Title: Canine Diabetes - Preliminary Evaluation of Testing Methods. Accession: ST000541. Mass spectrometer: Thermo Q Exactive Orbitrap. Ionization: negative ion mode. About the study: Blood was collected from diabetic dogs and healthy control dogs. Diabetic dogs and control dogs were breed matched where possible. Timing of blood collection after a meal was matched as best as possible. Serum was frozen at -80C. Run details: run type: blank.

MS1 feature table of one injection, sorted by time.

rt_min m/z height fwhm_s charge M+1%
13.72 419.301 2.5e4 2 - -
13.72 96.969 1.2e5 10 - -
13.74 104.025 3.4e4 1 - -
13.75 145.942 1.4e5 184 - -
13.76 119.924 3.6e4 33 - -
13.76 136.051 1.0e5 4 - -
13.76 163.062 9.1e4 3 - -
13.76 108.020 5.1e4 1 - -
13.76 149.047 4.0e4 1 - -
13.76 123.056 4.0e4 5 - -
13.76 397.226 3.6e4 8 - -
13.76 138.067 3.4e4 3 - -
13.76 88.988 3.2e4 1 - -
13.76 171.067 3.2e4 7 - -
13.76 175.063 3.1e4 1 - -
13.76 159.067 3.1e4 4 - -
13.76 150.067 3.1e4 3 - -
13.76 124.028 2.6e4 1 - -
13.77 271.228 4.8e4 3 1 17
13.78 222.077 6.2e4 2 - -
13.78 116.795 5.2e4 2 - -
13.78 875.493 2.8e4 8 - -
13.79 117.060 5.8e4 3 - -
13.79 116.798 4.0e4 3 - -
13.80 285.243 2.9e4 2 - -
13.81 179.903 3.1e4 16 - -
13.82 105.046 4.2e4 4 - -
13.83 262.911 6.9e4 175 - -
13.84 116.795 4.3e4 2 - -
13.84 117.062 3.2e4 2 - -
13.86 157.052 5.1e4 4 - -
13.86 806.583 2.8e4 4 - -
13.86 138.067 2.5e4 2 - -
13.87 90.933 1.1e5 8 - -
13.87 419.302 2.7e4 3 - -
13.88 96.969 1.2e5 7 - -
13.88 193.933 3.9e4 77 - -
13.88 175.062 2.8e4 1 - -
13.88 138.067 2.6e4 2 - -
13.88 116.963 1.0e5 8 - -
13.88 149.047 3.9e4 2 - -
13.88 127.051 2.8e4 1 - -
13.89 313.238 4.5e4 3 - -
13.89 387.097 2.6e4 2 - -
13.90 167.038 3.9e4 2 - -
13.90 433.103 3.9e4 2 1 40
13.90 211.046 3.4e4 3 - -
13.90 315.254 2.7e4 7 - -
13.90 747.566 1.6e5 125 - -
13.90 166.040 5.7e4 2 - -
13.90 297.243 3.8e4 3 - -
13.90 822.528 3.7e4 66 - -
13.90 421.226 3.1e4 1 - -
13.90 141.067 2.4e4 2 - -
13.91 243.196 3.6e4 2 - -
13.92 112.999 1.2e5 1 - -
13.92 233.155 3.9e4 2 - -
13.93 128.959 3.3e4 8 - -
13.94 90.933 1.0e5 9 - -
13.94 150.067 3.2e4 2 - -
13.94 186.078 2.5e4 3 - -
13.95 203.939 2.9e4 2 - -
13.95 299.919 5.4e4 106 - -
13.95 813.584 2.9e4 5 - -
13.95 191.931 2.4e4 2 - -
13.95 117.060 9.3e4 2 - -
13.95 271.228 5.1e4 3 - -
13.95 229.937 2.9e4 3 - -
13.95 91.094 2.8e4 2 - -
13.96 116.795 7.2e4 2 - -
13.96 90.981 3.3e4 25 - -
13.97 509.124 9.4e4 135 - -
13.97 257.131 3.7e4 2 - -
13.97 175.062 2.8e4 2 - -
13.98 187.942 1.1e5 149 - -
13.98 267.160 3.2e4 2 - -
14.00 117.060 7.9e4 3 - -
14.00 212.979 2.7e4 8 - -
14.00 823.533 2.7e4 1 - -
14.01 291.160 8.4e4 3 - -
14.01 510.126 4.7e4 12 - -
14.01 80.974 9.8e4 82 - -
14.02 116.795 7.0e4 4 - -
14.02 91.094 2.5e4 1 - -
14.03 116.798 6.1e4 1 - -
14.03 117.062 4.7e4 1 - -
14.04 116.964 1.1e5 9 - -
14.04 848.545 8.7e4 77 - -
14.04 290.853 5.4e4 113 - -
14.05 112.999 1.3e5 11 - -
14.06 792.532 2.8e4 9 - -
14.06 140.887 3.2e4 4 - -
14.07 137.898 4.6e4 118 - -
14.07 119.025 3.5e4 4 - -
14.07 165.019 2.7e4 4 - -
14.08 117.060 5.7e4 2 - -
14.08 176.843 2.8e4 3 - -
14.08 265.148 2.5e4 6 - -
14.08 134.072 2.5e4 4 - -
14.09 116.795 5.8e4 2 - -
